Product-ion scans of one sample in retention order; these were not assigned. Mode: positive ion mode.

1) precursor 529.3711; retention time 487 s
ProductMz	rel_int %
449.3833	100.0
299.2963	33.3
450.3851	30.1
239.1486	22.4
343.3168	17.5
133.0845	16.7
221.1412	15.4
240.1483	13.4
169.0881	10.6
185.1339	10.6
224.9786	10.6
191.0753	10.2
290.8434	10.2
369.2982	9.8
159.9193	9.4
195.1212	9.4
203.1830	9.4
405.3486	9.4
177.1086	8.9
341.3114	8.9
503.8314	8.9
209.2211	8.5
369.2104	8.5
410.0454	8.5
484.3696	8.5
255.2702	8.1
287.1864	8.1
449.2287	8.1

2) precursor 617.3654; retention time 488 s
ProductMz	rel_int %
538.4667	100.0
497.3808	33.0
494.4457	31.8
142.9397	22.9
239.0856	22.3
537.3771	21.2
117.0897	17.9
265.1013	17.9
365.1501	16.8
539.4669	16.8
337.0981	16.2
301.2111	15.6
493.4214	15.1
495.4096	14.5
289.1978	14.0
369.3669	14.0
143.1107	13.4
145.1191	13.4
453.3514	13.4
461.9388	13.4
143.0775	12.8
227.1247	12.8
513.3706	12.8
572.4178	12.8
209.1175	12.3
405.3245	11.7
539.8547	11.7
592.8510	11.7

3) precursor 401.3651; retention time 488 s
ProductMz	rel_int %
399.3098	100.0
95.0872	50.0
365.3202	50.0
141.0726	46.1
173.1346	46.1
129.0699	44.3
221.2250	44.3
292.2726	44.3
175.0891	42.3
253.1835	40.4
398.3183	40.4
112.0845	38.5
123.0828	38.5
157.1058	38.5
145.1012	36.5
147.1115	36.5
219.1710	36.5
291.2689	26.9

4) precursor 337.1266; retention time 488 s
ProductMz	rel_int %
319.1474	100.0
307.1090	95.7
202.0934	91.3
151.1551	87.0
161.0955	87.0
290.8874	87.0
263.0789	82.6

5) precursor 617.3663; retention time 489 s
ProductMz	rel_int %
538.4661	100.0
497.3830	56.3
539.4727	35.0
142.9377	33.0
498.3879	25.4
537.3679	23.9
513.3710	22.8
239.0895	19.3
563.9120	19.3
514.3773	17.8
309.1194	17.3
237.0712	16.7
151.0337	15.2
537.4349	14.2
537.9213	13.2
238.0856	12.7
361.2708	12.7
221.1412	12.2
283.1122	12.2
340.7589	12.2
493.4105	12.2
530.3032	12.2
282.0981	11.7
299.2911	11.7
307.1440	11.7
115.0763	11.2
224.8773	11.2
134.0959	10.7

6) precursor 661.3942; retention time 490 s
ProductMz	rel_int %
541.4072	100.0
616.4512	49.4
538.4659	43.5
542.4106	41.2
557.4023	40.0
501.3664	33.0
582.4857	33.0
299.2443	30.6
493.3443	30.6
175.1286	28.2
184.8879	28.2
284.0349	28.2
543.4202	28.2
107.0066	27.1
191.1744	27.1
287.1494	27.1
659.4573	27.1
255.0822	25.9
272.1956	25.9
377.3074	25.9
448.7412	25.9
280.1880	24.7
317.2506	24.7
611.4237	24.7
619.3939	24.7
653.4364	24.7
196.0570	23.5
215.1434	23.5

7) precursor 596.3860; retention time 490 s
ProductMz	rel_int %
515.3912	100.0
516.3940	48.2
517.3975	14.2
513.4399	3.2
511.4597	3.1
337.1170	2.9
180.1820	2.4
550.8959	2.4
130.9967	2.3
117.0726	2.2
381.2941	2.2
493.4131	2.2
514.9096	2.2
243.1897	2.1
328.2833	2.1
333.2696	2.1
472.3638	2.1
548.4628	2.1
372.9561	2.0
487.2133	2.0
512.4294	2.0

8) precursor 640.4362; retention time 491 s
ProductMz	rel_int %
559.4190	100.0
515.3918	35.2
560.4207	33.0
516.3951	28.3
561.4279	12.2
594.4257	9.9
543.4689	5.6
145.1085	5.1
359.7520	4.9
188.1053	4.7
632.0306	4.7
115.0379	4.3
134.1143	4.3
301.7187	4.3
311.2957	4.3
474.2453	4.3
585.9374	4.3
334.8575	4.1
427.3013	4.1
372.7527	3.9
439.8237	3.9
448.2654	3.9
594.9202	3.9
311.2318	3.7
594.9567	3.7
619.4434	3.7
637.3348	3.7
638.5350	3.7

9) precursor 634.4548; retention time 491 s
ProductMz	rel_int %
554.4635	100.0
555.4675	44.6
537.4362	24.0
559.4174	21.4
538.4350	11.3
556.4653	9.6
141.1096	8.1
133.0859	7.8
594.9252	6.5
327.2056	6.3
221.1386	5.7
265.1664	5.7
557.4742	5.4
143.1085	5.2
227.0980	5.0
211.1445	4.8
242.2295	4.8
539.4420	4.8
129.0720	4.6
515.8485	4.6
177.1098	4.4
625.8978	4.4
238.8839	4.3
504.2999	4.1
585.3623	4.1
623.3588	4.1
211.2419	3.9
337.1097	3.9

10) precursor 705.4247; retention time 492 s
ProductMz	rel_int %
585.4341	100.0
365.1349	51.5
617.3312	42.6
586.4418	26.6
497.3839	21.9
239.0898	19.5
625.4290	19.5
582.5045	17.7
603.4443	16.0
604.4458	15.4
259.1309	13.6
288.1476	13.6
212.9850	13.0
283.2715	13.0
343.1450	13.0
537.3768	13.0
652.4459	13.0
211.1293	12.4
365.9592	12.4
515.3818	12.4
542.1627	12.4
620.3319	12.4
142.9389	11.8
184.1318	11.8
195.0617	11.8
241.0860	11.8
304.2138	11.8
366.1395	11.8

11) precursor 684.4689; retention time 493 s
ProductMz	rel_int %
603.4440	100.0
559.4171	77.5
604.4470	23.8
560.4208	16.7
605.4495	15.4
561.4173	5.8
483.3463	4.6
599.5083	4.2
666.6503	4.1
562.4135	3.8
199.0976	3.4
233.1725	3.4
606.4453	3.4
631.2913	3.4
141.1177	3.3
183.1119	3.3
217.1222	3.3
582.4916	3.3
143.1062	3.1
195.1478	3.1
200.8660	3.1
286.2887	3.1
208.1356	3.0
600.4988	3.0
303.2506	2.9
413.2849	2.9
198.2261	2.7
217.1750	2.6

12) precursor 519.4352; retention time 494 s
ProductMz	rel_int %
510.8904	100.0
511.3955	59.1
511.8946	49.5
513.3676	45.0
173.1552	36.4
231.1972	26.3
513.8735	26.1
117.0894	25.0
269.7196	19.1
115.1105	18.7
233.1735	12.7
299.2413	12.3
301.2172	11.7
175.1342	11.1
214.1547	10.5
330.2374	9.6
215.1550	9.0
272.1968	9.0
298.7404	8.6
177.0910	8.4
516.3901	7.6
301.7221	7.4
444.8329	7.4
514.3686	7.4
463.3581	7.2
232.1948	7.0
331.2207	7.0
441.3593	6.6

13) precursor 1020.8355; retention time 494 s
ProductMz	rel_int %
231.1968	100.0
173.1532	77.8
115.1108	66.7
233.1763	66.7
661.3732	47.6
159.1384	46.0
116.1194	44.4
347.2802	41.3
117.0908	39.7
186.0657	38.1
175.1233	36.5
1003.6991	36.5
1005.7686	36.5
289.2363	33.3
930.3321	33.3
112.0887	31.7
149.1331	31.7
252.1534	31.7
606.3117	31.7
852.2747	31.7
115.0732	30.2
290.2324	30.2
517.4073	30.2
584.3043	30.2
799.5106	30.2
980.9340	30.2
989.1268	30.2
996.6727	28.6

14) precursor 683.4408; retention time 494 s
ProductMz	rel_int %
603.4448	100.0
604.4483	42.1
559.4185	31.8
560.4248	14.0
605.4562	8.7
561.4242	5.6
600.4918	4.7
598.4979	3.6
599.4891	3.2
583.5024	2.9
601.4932	2.9
337.0949	2.6
583.4916	2.3
214.1122	2.0
365.1300	2.0

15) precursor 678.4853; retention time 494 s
ProductMz	rel_int %
598.4902	100.0
599.4901	57.5
603.4457	37.8
581.4636	25.3
582.4910	25.1
365.1352	23.6
337.1066	12.7
600.4956	9.8
675.3173	6.4
583.4967	5.9
367.1352	5.8
604.4675	4.7
663.6606	4.4
336.2559	4.1
159.1384	3.9
371.2282	3.9
123.0454	3.8
145.1180	3.8
617.9448	3.8
315.0020	3.6
675.3673	3.6
136.1226	3.4
279.0509	3.4
281.0638	3.3
124.9893	3.1
185.0934	3.1
283.1776	3.1
309.2311	3.1

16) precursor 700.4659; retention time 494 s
ProductMz	rel_int %
603.4442	100.0
604.4485	27.0
585.4310	19.4
619.4172	9.1
605.4479	8.3
617.3292	4.6
239.0882	4.3
620.4193	3.6
575.4047	3.5
142.9420	3.4
453.3504	3.1
601.4132	2.6
697.4694	2.6
604.5457	2.5
559.4196	2.4
576.3963	2.4
625.4236	2.4
266.1806	2.3
697.6769	2.3
295.2509	2.0

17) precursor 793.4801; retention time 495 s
ProductMz	rel_int %
673.4876	100.0
674.4919	43.9
791.5913	30.5
693.5012	26.0
705.3748	23.7
691.4850	22.1
692.5034	18.7
706.3953	14.1
757.0396	13.0
707.3923	11.8
239.0852	11.4
265.1032	10.7
586.4473	9.5
142.9443	9.2
309.7137	9.2
750.5168	9.2
195.0588	8.8
228.1957	8.8
603.4412	8.8
694.4934	8.8
430.8551	8.4
249.2164	8.0
283.1092	8.0
161.0955	7.6
220.9885	7.6
247.0524	7.6
299.2475	7.6
306.2177	7.6

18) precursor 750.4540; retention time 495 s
ProductMz	rel_int %
173.1535	100.0
629.4592	96.6
231.1958	58.5
298.7401	51.0
243.1754	40.0
630.4636	35.5
289.2362	32.8
269.7177	31.2
214.1526	30.6
115.1116	29.8
743.0583	28.9
117.0902	25.0
327.7619	23.8
239.0883	21.4
175.1336	20.3
185.1329	19.7
272.1969	19.1
299.2418	18.2
356.7769	17.5
233.1752	17.1
743.5567	17.1
631.4656	16.5
159.1370	15.9
301.2160	15.6
174.1564	15.4
347.2772	15.4
649.4754	14.6
330.2374	13.1

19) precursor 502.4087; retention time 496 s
ProductMz	rel_int %
173.1541	100.0
175.1336	83.7
233.1736	66.4
117.0908	45.7
291.2158	44.4
231.1949	35.8
115.1109	31.4
349.2590	30.8
499.3938	29.0
176.1355	23.5
462.3563	19.6
500.3957	16.9
407.3009	15.4
309.2246	15.2
292.2198	13.8
116.1125	13.4
234.1796	13.2
99.0782	12.7
408.3073	11.9
465.3420	11.4
232.1967	10.1
145.1224	9.4
251.1849	9.0
174.1549	8.3
115.0751	7.9
425.3089	7.5
231.1558	7.0
367.2693	7.0

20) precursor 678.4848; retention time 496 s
ProductMz	rel_int %
598.4871	100.0
603.4432	32.4
599.4893	31.3
365.1373	28.3
581.4628	27.6
337.1041	21.7
600.4917	7.9
582.4694	6.8
177.1145	6.4
265.1694	5.7
371.2263	5.5
601.5006	5.0
221.1395	4.8
338.1014	4.8
460.7602	4.8
278.2775	4.4
117.0876	4.2
243.9404	4.2
279.8119	4.2
299.2991	4.2
331.0120	4.2
343.8116	4.2
583.4756	3.9
598.4070	3.3
662.6656	3.1

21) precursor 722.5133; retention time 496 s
ProductMz	rel_int %
642.5146	100.0
643.5198	40.9
626.5200	17.8
625.4882	14.0
644.5191	13.3
647.4694	12.4
645.5244	8.8
464.0307	6.1
253.1140	5.9
627.5086	5.6
289.7391	5.0
428.1563	5.0
444.3380	5.0
184.1316	4.7
284.2827	4.7
397.2398	4.7
598.5161	4.7
337.1058	4.5
577.5236	4.5
406.9521	4.3
429.1730	4.3
443.8311	4.3
598.2949	4.3
720.4512	4.1
415.2575	3.8
353.2182	3.6
585.4439	3.6
719.3508	3.6

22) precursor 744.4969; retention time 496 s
ProductMz	rel_int %
647.4714	100.0
173.1535	32.3
648.4717	30.9
231.1951	21.0
629.4591	14.4
649.4760	13.6
233.1751	13.5
115.1115	12.0
405.3225	10.4
269.7184	10.3
117.0903	10.2
289.2406	9.9
175.1331	7.6
347.2781	7.6
463.3650	6.6
270.2220	6.1
239.0848	5.4
298.7377	5.3
650.4791	5.2
243.1742	5.1
214.1549	4.7
328.7623	4.7
365.2898	4.4
356.7826	4.3
663.4382	4.1
241.1981	4.0
250.2017	3.7
301.2236	3.5

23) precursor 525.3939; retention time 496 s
ProductMz	rel_int %
522.3853	100.0
522.8861	67.6
513.8732	43.9
521.8838	43.8
514.3742	32.7
513.3699	27.9
173.1534	18.8
214.1553	18.7
115.1121	12.8
523.3892	12.3
231.1958	10.7
243.1767	10.2
174.1576	9.9
272.1959	8.7
272.6982	7.8
514.8740	7.6
523.8875	7.6
301.2159	6.1
185.1330	5.4
117.0898	4.9
330.7411	4.8
486.8398	4.6
446.8309	4.2
251.1850	3.9
429.3007	3.9
301.7198	3.4
515.3725	3.3
302.7139	3.2

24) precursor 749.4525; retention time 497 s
ProductMz	rel_int %
629.4604	100.0
173.1528	72.5
269.7188	46.5
630.4671	40.6
214.1534	39.4
231.1945	38.4
115.1117	32.9
291.2163	23.6
743.0615	22.6
243.1758	22.0
298.7388	21.8
233.1749	20.6
743.5585	19.4
174.1584	19.2
289.2357	19.0
299.2396	17.4
270.2160	15.2
241.1992	14.5
649.4788	13.9
239.0891	13.7
648.4756	12.3
185.1328	11.7
272.2001	11.7
347.2790	11.5
405.3207	11.5
175.1341	11.1
117.0908	10.9
369.2600	9.3

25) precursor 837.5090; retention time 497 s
ProductMz	rel_int %
717.5125	100.0
736.5227	25.6
718.5104	25.3
749.4026	21.2
737.5361	18.5
173.1504	16.6
757.5765	15.2
719.5140	14.4
629.4574	10.6
735.5240	10.6
283.1154	9.8
269.1763	9.2
751.4135	8.2
750.4214	7.6
227.1458	7.1
243.1678	7.1
328.2615	7.1
125.0938	6.8
522.4437	6.8
733.5033	6.8
175.1338	6.5
603.4462	6.5
327.1386	6.2
738.5286	6.2
240.1791	6.0
835.6272	6.0
97.1066	5.7
115.1146	5.4

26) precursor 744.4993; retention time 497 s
ProductMz	rel_int %
647.4722	100.0
173.1530	36.6
648.4736	32.3
233.1752	15.5
347.2852	11.6
117.0907	11.3
649.4764	11.1
231.1952	10.7
214.1540	10.4
185.1352	10.2
629.4592	10.2
269.7211	9.1
115.1107	8.9
270.2238	8.8
291.2205	8.5
327.7646	8.5
175.1334	7.3
174.1545	7.1
405.3173	6.7
289.2364	6.6
298.7418	6.3
742.5617	5.3
189.1537	5.0
249.2082	4.6
250.1960	4.4
645.4473	4.4
664.4542	4.4
115.0762	4.3

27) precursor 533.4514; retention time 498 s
ProductMz	rel_int %
531.3685	100.0
484.3622	81.6
487.3474	73.6
486.8505	63.2
530.3765	49.4
173.1528	48.3
531.3507	47.1
133.0825	46.0
531.8334	46.0
484.8795	43.7
525.4117	43.7
310.2003	36.8
348.2682	32.2
521.8725	31.0
284.7388	29.9
529.6667	29.9
531.5490	29.9
115.1146	28.7
531.4370	28.7
174.1617	27.6
522.3485	27.6
248.2382	26.4
382.2161	26.4
407.1679	26.4
458.8631	26.4
269.8618	25.3
175.1312	24.1
470.8265	24.1

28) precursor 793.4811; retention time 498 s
ProductMz	rel_int %
673.4841	100.0
674.4894	30.2
791.5828	25.8
692.5032	19.7
693.5029	14.5
705.3900	11.6
265.1075	11.1
691.4929	10.8
670.5535	10.3
287.1440	10.1
714.5432	10.1
283.1096	9.1
337.1060	6.1
277.0453	5.9
585.4266	5.9
713.5365	5.7
183.1026	5.4
198.1029	5.4
233.1691	5.2
366.2673	5.2
441.2801	5.2
668.3555	5.2
161.1234	4.9
195.1200	4.9
243.1176	4.9
244.0027	4.9
354.2226	4.9
429.7790	4.9

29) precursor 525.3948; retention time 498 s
ProductMz	rel_int %
522.3860	100.0
522.8872	43.6
521.8824	38.6
513.8717	31.3
514.3729	19.2
173.1532	17.9
214.1539	15.7
513.3694	14.6
523.3853	13.5
243.1759	10.2
115.1115	9.6
272.1963	8.1
301.7197	7.6
272.6975	6.6
301.2176	6.4
174.1576	5.9
231.1937	5.9
233.1752	5.3
514.8739	3.9
330.2362	3.7
523.8917	3.7
429.2849	3.5
330.7407	3.1
388.7757	2.9
116.1167	2.8
215.1572	2.8
289.2365	2.7
117.0892	2.6

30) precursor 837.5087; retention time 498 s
ProductMz	rel_int %
717.5143	100.0
718.5095	44.4
736.5272	32.7
737.5356	32.7
835.6124	26.3
287.1461	22.4
735.5215	19.0
749.4073	16.6
719.5226	15.6
750.4025	15.6
738.5215	12.7
239.0883	12.2
441.2008	12.2
705.3777	12.2
105.0708	11.7
184.1048	11.2
541.4049	11.2
630.4594	10.7
285.1719	10.2
327.1424	10.2
577.6435	10.2
751.4182	10.2
117.0885	9.8
133.0848	9.8
142.9397	9.8
249.0597	9.8
309.2802	9.8
758.4905	9.8

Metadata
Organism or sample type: Homo sapiens
Acquired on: maXis
Material: skin swab
Study: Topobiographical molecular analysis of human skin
